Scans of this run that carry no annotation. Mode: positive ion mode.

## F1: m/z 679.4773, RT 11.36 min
pk 175.132 89
pk 337.105 403
pk 338.106 105
pk 365.138 999
pk 366.143 235
pk 380.247 168
pk 380.751 89
pk 389.252 178
pk 409.273 169
pk 409.767 66
pk 438.288 145
pk 438.790 82
pk 447.294 175
pk 467.311 187
pk 467.811 73
pk 496.332 135
pk 505.338 73
pk 525.357 136
pk 621.422 86
pk 676.786 93
pk 677.121 155
pk 677.452 153

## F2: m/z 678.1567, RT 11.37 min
pk 115.076 65
pk 117.091 111
pk 337.105 472
pk 338.106 76
pk 351.227 115
pk 365.137 999
pk 366.141 177
pk 380.247 112
pk 389.254 90
pk 409.268 230
pk 438.290 130
pk 438.789 107
pk 447.295 170
pk 467.309 205
pk 467.812 69
pk 496.331 96
pk 496.834 86
pk 505.344 97
pk 525.356 137
pk 554.374 81
pk 563.379 81
pk 621.432 73

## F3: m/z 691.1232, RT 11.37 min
pk 174.071 20
pk 203.094 21
pk 232.115 27
pk 261.134 31
pk 423.187 26
pk 539.275 21
pk 621.413 30
pk 679.455 29
pk 687.138 126
pk 687.474 999
pk 687.680 22
pk 687.806 599
pk 688.140 438
pk 688.474 131
pk 688.809 87

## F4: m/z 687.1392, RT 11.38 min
pk 117.092 17
pk 186.124 14
pk 215.147 15
pk 331.210 18
pk 351.225 17
pk 371.242 16
pk 380.246 25
pk 389.254 33
pk 409.267 31
pk 438.288 37
pk 438.791 24
pk 447.295 25
pk 467.312 42
pk 467.814 16
pk 496.333 28
pk 505.336 31
pk 525.358 20
pk 554.378 15
pk 563.377 24
pk 621.420 26
pk 679.461 32
pk 687.138 999

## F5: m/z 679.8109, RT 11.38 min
pk 117.090 140
pk 175.133 133
pk 337.106 441
pk 338.107 104
pk 365.138 999
pk 366.139 179
pk 380.247 147
pk 389.253 178
pk 409.269 264
pk 409.772 153
pk 438.289 278
pk 438.792 170
pk 447.295 202
pk 467.312 251
pk 467.813 115
pk 496.329 208
pk 496.834 107
pk 505.335 180
pk 525.347 118
pk 676.791 113
pk 677.121 115
pk 677.456 111

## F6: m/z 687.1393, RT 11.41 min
pk 117.091 14
pk 351.225 14
pk 380.248 36
pk 389.250 27
pk 409.271 29
pk 409.771 18
pk 438.289 39
pk 438.792 19
pk 447.295 34
pk 467.310 30
pk 467.814 16
pk 496.333 22
pk 496.837 11
pk 505.339 26
pk 525.355 19
pk 525.851 12
pk 554.374 12
pk 563.377 18
pk 621.423 29
pk 679.464 33
pk 680.467 17
pk 687.139 999

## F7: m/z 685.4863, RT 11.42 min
pk 117.091 518
pk 175.133 293
pk 186.123 478
pk 351.227 277
pk 371.242 265
pk 380.248 425
pk 389.252 551
pk 409.267 774
pk 409.773 357
pk 438.290 999
pk 438.790 473
pk 447.294 787
pk 467.309 605
pk 467.813 558
pk 496.330 736
pk 505.334 604
pk 525.353 443
pk 525.855 348
pk 563.377 676
pk 621.424 691
pk 679.461 675
pk 680.469 389

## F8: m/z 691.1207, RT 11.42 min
pk 174.073 21
pk 447.298 25
pk 505.337 27
pk 621.434 22
pk 679.465 25
pk 687.139 111
pk 687.473 999
pk 687.808 814
pk 688.140 330
pk 688.478 150
pk 688.808 36

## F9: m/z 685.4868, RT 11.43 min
pk 117.092 469
pk 157.103 331
pk 313.199 270
pk 380.248 556
pk 380.748 344
pk 389.251 639
pk 409.267 873
pk 409.769 357
pk 438.290 999
pk 438.789 490
pk 447.294 918
pk 467.309 950
pk 467.810 485
pk 496.328 635
pk 496.831 333
pk 505.336 752
pk 525.348 390
pk 525.859 348
pk 554.373 340
pk 563.380 746
pk 621.422 717
pk 679.465 827

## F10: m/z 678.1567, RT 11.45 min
pk 175.133 140
pk 313.201 146
pk 337.105 526
pk 351.225 247
pk 365.138 999
pk 366.143 254
pk 380.248 313
pk 380.747 168
pk 389.256 214
pk 409.268 325
pk 438.291 480
pk 438.793 140
pk 447.295 301
pk 467.311 353
pk 467.812 165
pk 496.332 282
pk 496.837 137
pk 505.337 170
pk 525.352 207
pk 525.858 158
pk 554.375 142
pk 563.380 164

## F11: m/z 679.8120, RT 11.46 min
pk 117.091 204
pk 175.134 199
pk 337.105 555
pk 351.226 274
pk 365.137 999
pk 366.139 219
pk 380.246 420
pk 389.254 360
pk 409.267 533
pk 409.770 221
pk 438.289 599
pk 438.793 206
pk 447.295 442
pk 467.310 523
pk 467.813 322
pk 496.329 421
pk 496.835 207
pk 505.337 313
pk 525.354 322
pk 525.855 211
pk 563.377 203
pk 621.423 277

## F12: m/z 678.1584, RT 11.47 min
pk 117.092 239
pk 175.133 171
pk 313.199 152
pk 337.105 471
pk 351.224 152
pk 365.137 999
pk 366.141 180
pk 380.246 327
pk 389.251 216
pk 409.268 378
pk 409.771 237
pk 429.282 134
pk 438.290 391
pk 438.791 264
pk 447.295 253
pk 467.311 327
pk 467.807 205
pk 496.329 293
pk 505.340 189
pk 525.350 227
pk 554.377 141
pk 621.422 148

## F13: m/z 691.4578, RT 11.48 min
pk 203.090 30
pk 209.032 36
pk 232.115 32
pk 249.061 37
pk 307.113 33
pk 365.153 28
pk 367.138 29
pk 447.297 54
pk 505.329 30
pk 539.272 27
pk 621.421 43
pk 622.425 47
pk 655.358 28
pk 679.464 70
pk 686.804 30
pk 687.135 69
pk 687.470 226
pk 687.806 999
pk 688.139 727
pk 688.479 286
pk 688.804 81
pk 691.466 69

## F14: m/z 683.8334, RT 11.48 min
pk 117.092 330
pk 175.133 306
pk 342.223 341
pk 351.224 292
pk 371.242 294
pk 380.245 594
pk 389.253 535
pk 409.268 780
pk 409.773 313
pk 438.290 999
pk 438.791 454
pk 447.297 833
pk 467.311 802
pk 467.814 350
pk 496.331 660
pk 496.832 347
pk 505.336 626
pk 525.354 463
pk 554.374 293
pk 563.379 563
pk 621.419 508
pk 679.462 710

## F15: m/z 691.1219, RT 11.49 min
pk 621.424 22
pk 679.461 24
pk 686.803 23
pk 687.138 150
pk 687.472 999
pk 687.806 791
pk 688.140 335
pk 688.472 88
pk 688.812 36

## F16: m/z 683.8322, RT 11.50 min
pk 175.133 425
pk 186.125 402
pk 313.198 375
pk 365.139 358
pk 371.242 397
pk 380.248 785
pk 389.253 712
pk 409.270 955
pk 409.772 404
pk 438.289 999
pk 438.789 469
pk 447.295 977
pk 467.310 863
pk 467.815 515
pk 496.333 805
pk 496.833 555
pk 505.340 965
pk 525.353 508
pk 563.378 521
pk 621.421 663
pk 679.463 994
pk 680.464 400

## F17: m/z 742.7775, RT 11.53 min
pk 686.804 889
pk 687.139 999
pk 687.471 560
pk 687.807 320
pk 688.142 148
pk 688.477 47

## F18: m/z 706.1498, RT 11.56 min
pk 203.088 43
pk 290.151 48
pk 365.137 945
pk 366.144 167
pk 367.143 54
pk 409.263 53
pk 438.283 56
pk 467.812 43
pk 496.339 86
pk 505.341 42
pk 524.346 55
pk 621.425 56
pk 677.452 42
pk 687.131 42
pk 687.481 43
pk 706.147 999

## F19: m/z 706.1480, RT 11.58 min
pk 99.080 44
pk 233.112 29
pk 342.224 25
pk 351.225 25
pk 365.136 741
pk 366.137 138
pk 367.142 25
pk 380.254 26
pk 389.254 43
pk 408.271 29
pk 409.262 26
pk 429.279 25
pk 438.292 52
pk 447.292 31
pk 467.310 54
pk 496.339 33
pk 525.354 27
pk 554.373 25
pk 679.458 35
pk 706.151 999

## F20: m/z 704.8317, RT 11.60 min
pk 117.091 46
pk 175.135 78
pk 190.902 37
pk 243.098 40
pk 331.211 45
pk 351.725 45
pk 365.136 999
pk 366.139 164
pk 367.142 39
pk 380.246 68
pk 389.254 53
pk 409.271 141
pk 438.290 52
pk 447.293 57
pk 467.310 120
pk 467.809 58
pk 495.329 43
pk 496.334 52
pk 505.335 83
pk 621.417 47
pk 677.442 44
pk 679.467 47

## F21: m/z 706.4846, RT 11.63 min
pk 117.092 16
pk 186.122 18
pk 365.138 248
pk 366.140 54
pk 380.245 20
pk 389.254 24
pk 390.257 14
pk 409.267 48
pk 438.290 52
pk 438.786 18
pk 447.294 26
pk 467.313 26
pk 496.329 21
pk 505.344 22
pk 525.356 20
pk 554.365 22
pk 563.382 17
pk 621.416 22
pk 622.422 14
pk 641.931 14
pk 679.459 28
pk 706.486 999

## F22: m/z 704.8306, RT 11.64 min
pk 117.090 131
pk 175.135 102
pk 313.202 75
pk 365.138 999
pk 366.140 170
pk 380.248 115
pk 389.256 128
pk 409.268 183
pk 409.769 93
pk 438.288 128
pk 447.297 184
pk 467.311 157
pk 467.808 82
pk 468.316 59
pk 496.335 132
pk 505.338 133
pk 525.349 106
pk 525.853 79
pk 583.392 67
pk 621.411 145
pk 679.468 151
pk 680.461 63

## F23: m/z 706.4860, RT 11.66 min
pk 351.229 19
pk 365.136 169
pk 366.142 30
pk 380.253 17
pk 389.250 24
pk 409.266 44
pk 409.771 25
pk 438.288 55
pk 438.786 16
pk 447.290 24
pk 467.309 48
pk 496.328 15
pk 496.831 23
pk 505.336 26
pk 506.341 16
pk 525.350 29
pk 525.862 22
pk 554.881 15
pk 563.373 23
pk 621.421 41
pk 679.460 39
pk 706.485 999

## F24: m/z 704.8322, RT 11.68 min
pk 117.090 161
pk 175.135 158
pk 351.227 170
pk 365.138 999
pk 366.141 166
pk 371.241 154
pk 380.245 207
pk 389.249 276
pk 409.264 313
pk 409.769 167
pk 438.292 328
pk 438.790 185
pk 447.300 213
pk 467.310 214
pk 467.811 174
pk 496.330 309
pk 496.830 156
pk 505.332 185
pk 554.374 145
pk 563.376 192
pk 621.418 219
pk 679.463 218

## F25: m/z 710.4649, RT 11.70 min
pk 365.137 250
pk 366.139 73
pk 367.140 21
pk 706.484 155
pk 706.821 999
pk 707.155 630
pk 707.489 289
pk 707.825 104
pk 708.157 30

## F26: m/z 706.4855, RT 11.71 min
pk 157.103 15
pk 273.192 13
pk 351.226 15
pk 365.138 78
pk 366.143 23
pk 380.246 24
pk 380.746 14
pk 389.253 21
pk 409.267 34
pk 438.287 34
pk 438.792 19
pk 447.293 34
pk 467.313 36
pk 467.809 16
pk 496.331 23
pk 496.834 14
pk 505.336 28
pk 525.350 14
pk 563.378 16
pk 621.421 20
pk 679.466 33
pk 706.485 999

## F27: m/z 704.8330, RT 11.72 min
pk 117.092 275
pk 175.134 159
pk 313.197 160
pk 365.137 999
pk 366.140 176
pk 380.249 318
pk 389.251 301
pk 409.266 488
pk 438.287 345
pk 438.787 264
pk 447.294 463
pk 467.311 412
pk 467.811 168
pk 496.332 293
pk 496.833 197
pk 505.336 295
pk 525.351 267
pk 525.855 208
pk 554.373 216
pk 563.380 290
pk 621.422 273
pk 679.460 370

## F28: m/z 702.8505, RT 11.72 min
pk 117.091 288
pk 157.104 279
pk 351.226 360
pk 365.136 999
pk 380.246 524
pk 380.749 296
pk 389.253 534
pk 409.268 717
pk 409.770 429
pk 438.287 881
pk 438.791 295
pk 447.296 661
pk 467.308 649
pk 467.814 549
pk 496.331 590
pk 496.828 340
pk 505.340 622
pk 525.350 444
pk 563.383 430
pk 583.394 293
pk 621.426 336
pk 679.466 417

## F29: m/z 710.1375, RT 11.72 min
pk 365.138 152
pk 366.143 34
pk 706.153 82
pk 706.485 994
pk 706.820 999
pk 707.155 640
pk 707.488 247
pk 707.823 80
pk 708.155 25

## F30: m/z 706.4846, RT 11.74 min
pk 117.092 12
pk 186.123 12
pk 365.136 75
pk 366.140 18
pk 371.244 13
pk 380.246 33
pk 389.254 26
pk 409.271 33
pk 438.288 29
pk 438.790 14
pk 447.297 26
pk 467.310 37
pk 467.811 22
pk 496.331 24
pk 496.831 12
pk 505.337 22
pk 525.353 21
pk 554.374 18
pk 563.376 23
pk 621.421 22
pk 679.461 23
pk 706.486 999

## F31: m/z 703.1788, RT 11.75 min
pk 313.198 280
pk 351.222 321
pk 365.138 668
pk 371.241 270
pk 380.246 511
pk 389.252 503
pk 409.269 999
pk 409.773 356
pk 438.289 893
pk 438.792 326
pk 447.295 709
pk 467.309 758
pk 467.811 459
pk 496.332 773
pk 496.832 291
pk 505.333 485
pk 525.352 559
pk 525.854 360
pk 554.374 434
pk 563.379 396
pk 621.422 483
pk 679.461 493

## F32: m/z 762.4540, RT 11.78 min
pk 705.807 32
pk 706.151 999
pk 706.483 829
pk 706.820 641
pk 707.154 334
pk 707.488 109
pk 707.588 39

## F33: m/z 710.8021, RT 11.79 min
pk 174.072 25
pk 203.093 25
pk 307.106 22
pk 365.137 209
pk 366.143 77
pk 539.272 23
pk 621.414 31
pk 680.474 22
pk 706.495 43
pk 706.821 240
pk 707.154 999
pk 707.489 649
pk 707.824 227
pk 708.159 77
pk 710.808 32

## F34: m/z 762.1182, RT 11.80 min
pk 706.152 697
pk 706.487 999
pk 706.647 29
pk 706.819 479
pk 707.154 232
pk 707.490 98

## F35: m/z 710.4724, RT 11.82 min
pk 365.139 142
pk 366.142 37
pk 706.483 160
pk 706.819 999
pk 707.154 747
pk 707.490 342
pk 707.824 127
pk 708.151 43

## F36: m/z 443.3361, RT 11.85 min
pk 179.070 71
pk 315.096 69
pk 389.170 80
pk 399.237 62
pk 441.322 97
pk 443.335 999

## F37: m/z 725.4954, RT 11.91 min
pk 261.137 53
pk 380.244 88
pk 389.253 50
pk 438.287 54
pk 467.308 53
pk 467.818 55
pk 495.334 48
pk 496.331 58
pk 503.299 43
pk 525.349 74
pk 554.371 42
pk 563.389 42
pk 706.158 43
pk 707.157 50
pk 725.495 999

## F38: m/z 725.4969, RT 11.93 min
pk 117.089 30
pk 175.131 27
pk 186.124 50
pk 379.234 27
pk 409.271 39
pk 438.286 36
pk 467.302 40
pk 467.809 37
pk 505.337 26
pk 525.343 42
pk 525.843 35
pk 554.367 26
pk 583.897 39
pk 621.419 31
pk 679.470 29
pk 706.827 48
pk 725.497 999

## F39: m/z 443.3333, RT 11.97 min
pk 315.095 45
pk 389.177 54
pk 399.237 51
pk 441.326 81
pk 443.334 999

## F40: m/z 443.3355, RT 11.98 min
pk 179.067 48
pk 259.039 38
pk 371.157 51
pk 389.174 76
pk 399.250 42
pk 441.322 72
pk 443.336 999

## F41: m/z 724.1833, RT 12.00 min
pk 99.081 242
pk 117.093 470
pk 232.114 322
pk 273.184 248
pk 351.221 497
pk 380.255 375
pk 389.252 426
pk 409.266 999
pk 429.275 316
pk 438.286 993
pk 438.789 446
pk 447.291 588
pk 467.309 370
pk 467.811 275
pk 496.328 322
pk 503.315 228
pk 505.336 620
pk 525.353 254
pk 525.848 260
pk 621.419 310

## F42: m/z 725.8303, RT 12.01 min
pk 117.090 12
pk 313.198 12
pk 337.109 12
pk 365.141 14
pk 371.241 19
pk 380.247 22
pk 389.250 27
pk 400.256 14
pk 409.276 12
pk 438.280 21
pk 438.790 13
pk 467.306 39
pk 467.806 13
pk 496.333 18
pk 505.330 18
pk 525.334 12
pk 525.861 13
pk 583.389 15
pk 612.420 14
pk 621.413 25
pk 679.454 26
pk 725.831 999

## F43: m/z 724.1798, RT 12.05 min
pk 115.076 574
pk 186.127 521
pk 273.187 500
pk 351.226 468
pk 358.209 531
pk 380.242 659
pk 389.256 441
pk 403.232 420
pk 409.265 845
pk 438.289 494
pk 438.789 675
pk 447.296 839
pk 467.307 749
pk 467.820 590
pk 496.328 808
pk 496.832 500
pk 505.332 537
pk 525.341 547
pk 554.365 542
pk 621.419 999

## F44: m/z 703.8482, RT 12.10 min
pk 87.047 153
pk 99.081 204
pk 108.085 91
pk 115.073 164
pk 117.090 351
pk 157.121 209
pk 175.132 198
pk 365.135 999
pk 366.143 179
pk 409.268 110
pk 679.466 96
pk 700.816 92

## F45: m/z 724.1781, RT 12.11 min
pk 157.097 383
pk 186.122 360
pk 351.228 654
pk 380.240 357
pk 389.251 390
pk 409.264 642
pk 409.775 443
pk 438.288 999
pk 438.783 597
pk 439.281 383
pk 467.308 961
pk 496.333 470
pk 496.856 394
pk 505.337 608
pk 525.351 515
pk 525.844 398
pk 554.876 511
pk 563.386 766
pk 583.395 567
pk 612.418 473
pk 621.415 440
pk 679.464 496

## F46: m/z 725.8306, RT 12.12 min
pk 215.150 7
pk 273.190 8
pk 313.203 8
pk 351.725 6
pk 380.247 13
pk 389.245 8
pk 409.262 9
pk 409.776 10
pk 438.289 13
pk 438.788 7
pk 447.293 14
pk 467.307 11
pk 467.815 8
pk 496.330 13
pk 496.835 12
pk 505.333 16
pk 525.346 9
pk 554.366 12
pk 583.388 7
pk 621.415 7
pk 679.470 10
pk 725.831 999

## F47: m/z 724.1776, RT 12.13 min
pk 157.121 350
pk 233.175 469
pk 313.200 431
pk 380.242 546
pk 380.736 298
pk 389.254 589
pk 409.270 844
pk 409.770 363
pk 438.291 999
pk 447.294 310
pk 467.312 769
pk 467.812 583
pk 496.331 744
pk 496.828 341
pk 503.318 301
pk 525.349 450
pk 525.857 375
pk 554.383 338
pk 563.391 304
pk 621.425 496
pk 679.454 416
pk 706.475 338

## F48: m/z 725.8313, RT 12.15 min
pk 186.123 8
pk 226.950 9
pk 252.876 7
pk 320.864 7
pk 389.252 9
pk 409.267 14
pk 438.288 12
pk 447.285 12
pk 467.308 9
pk 467.813 9
pk 496.333 7
pk 496.831 7
pk 525.351 13
pk 554.871 7
pk 563.387 7
pk 564.375 9
pk 583.401 8
pk 621.413 11
pk 706.143 8
pk 706.475 11
pk 706.823 11
pk 725.830 999

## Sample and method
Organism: Homo sapiens
Instrument: maXis
Preparation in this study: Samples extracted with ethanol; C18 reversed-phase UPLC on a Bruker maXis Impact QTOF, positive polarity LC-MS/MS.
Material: skin swab
Method: C18 RP-UPLC maXis Impact positive mode
Clinical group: healthy late preterm infant
Repository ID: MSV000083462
